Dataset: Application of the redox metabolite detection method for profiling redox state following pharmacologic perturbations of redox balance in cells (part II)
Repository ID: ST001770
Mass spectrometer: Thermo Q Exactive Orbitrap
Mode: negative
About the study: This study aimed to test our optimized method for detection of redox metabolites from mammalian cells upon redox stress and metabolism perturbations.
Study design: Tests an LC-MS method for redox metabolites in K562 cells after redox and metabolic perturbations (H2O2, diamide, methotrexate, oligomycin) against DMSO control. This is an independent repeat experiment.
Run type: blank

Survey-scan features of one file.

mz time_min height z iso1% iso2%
159.030 10.28 1.6e4 - - -
149.010 10.28 1.5e4 - - -
133.985 10.32 3.2e4 - - -
153.092 10.32 3.0e4 - - -
129.039 10.32 2.6e4 - - -
134.865 10.32 2.3e4 - - -
223.077 10.32 2.3e4 - - -
158.944 10.32 2.1e4 - - -
359.867 10.32 2.0e4 - - -
120.997 10.32 2.0e4 - - -
301.904 10.32 1.8e4 - - -
330.873 10.32 1.5e4 - - -
310.964 10.32 1.4e4 - - -
410.886 10.36 2.4e4 - - -
80.012 10.36 2.0e4 - - -
225.150 10.36 2.0e4 - - -
156.940 10.36 1.9e4 - - -
313.165 10.36 1.8e4 - - -
74.033 10.36 1.8e4 - - -
339.871 10.36 1.8e4 - - -
288.920 10.36 1.7e4 - - -
282.904 10.36 1.5e4 - - -
125.900 10.39 3.2e4 - - -
91.040 10.39 2.9e4 - - -
116.080 10.39 2.8e4 - - -
116.035 10.39 2.6e4 - - -
139.938 10.39 2.3e4 - - -
291.895 10.39 2.2e4 - - -
88.040 10.39 2.0e4 - - -
371.967 10.39 1.7e4 - - -
354.874 10.39 1.5e4 - - -
244.992 10.39 1.5e4 - - -
199.134 10.43 3.1e4 - - -
428.825 10.43 2.3e4 - - -
127.040 10.43 2.2e4 - - -
342.880 10.43 2.1e4 - - -
134.973 10.43 2.0e4 - - -
166.041 10.43 2.0e4 - - -
111.045 10.43 2.0e4 - - -
120.057 10.43 1.7e4 - - -
236.174 10.43 1.6e4 - - -
277.145 10.47 2.8e4 - - -
255.901 10.47 2.4e4 - - -
305.994 10.47 2.3e4 - - -
281.907 10.47 2.2e4 - - -
213.143 10.47 1.9e4 - - -
362.877 10.47 1.9e4 - - -
78.959 10.47 1.7e4 - - -
125.024 10.47 1.6e4 - - -
232.925 10.50 3.5e4 - - -
292.906 10.50 2.6e4 - - -
313.903 10.50 2.3e4 - - -
114.056 10.50 2.2e4 - - -
183.031 10.50 2.2e4 - - -
268.919 10.50 1.8e4 - - -
222.930 10.54 2.6e4 - - -
103.040 10.54 2.3e4 - - -
143.035 10.54 2.2e4 - - -
245.971 10.54 2.1e4 - - -
190.975 10.54 2.0e4 - - -
235.905 10.54 1.9e4 - - -
314.900 10.54 1.5e4 - - -
410.825 10.54 1.4e4 - - -
312.915 10.58 2.2e4 - - -
129.039 10.58 2.1e4 - - -
257.412 10.58 1.9e4 - - -
134.865 10.58 1.8e4 - - -
203.057 10.58 1.7e4 - - -
201.113 10.58 1.7e4 - - -
125.900 10.61 3.2e4 - - -
259.920 10.61 3.1e4 - - -
159.066 10.61 2.8e4 - - -
163.077 10.61 2.3e4 - - -
172.025 10.61 2.1e4 - - -
287.924 10.61 2.0e4 - - -
166.015 10.61 2.0e4 - - -
276.907 10.61 1.8e4 - - -
123.009 10.61 1.8e4 - - -
262.153 10.61 1.7e4 - - -
123.056 10.61 1.7e4 - - -
339.871 10.61 1.7e4 - - -
265.164 10.61 1.6e4 - - -
248.922 10.65 2.5e4 - - -
112.986 10.65 2.3e4 - - -
368.870 10.65 2.2e4 - - -
386.869 10.65 2.1e4 - - -
353.876 10.65 1.7e4 - - -
292.966 10.65 1.5e4 - - -
224.948 10.69 3.5e4 - - -
190.919 10.69 3.2e4 - - -
297.886 10.69 2.4e4 - - -
208.935 10.69 2.1e4 - - -
107.934 10.69 1.8e4 - - -
227.129 10.69 1.8e4 - - -
250.920 10.69 1.8e4 - - -
201.077 10.69 1.8e4 - - -
120.972 10.69 1.7e4 - - -
333.880 10.69 1.6e4 - - -
168.013 10.69 1.6e4 - - -
124.040 10.69 1.5e4 - - -
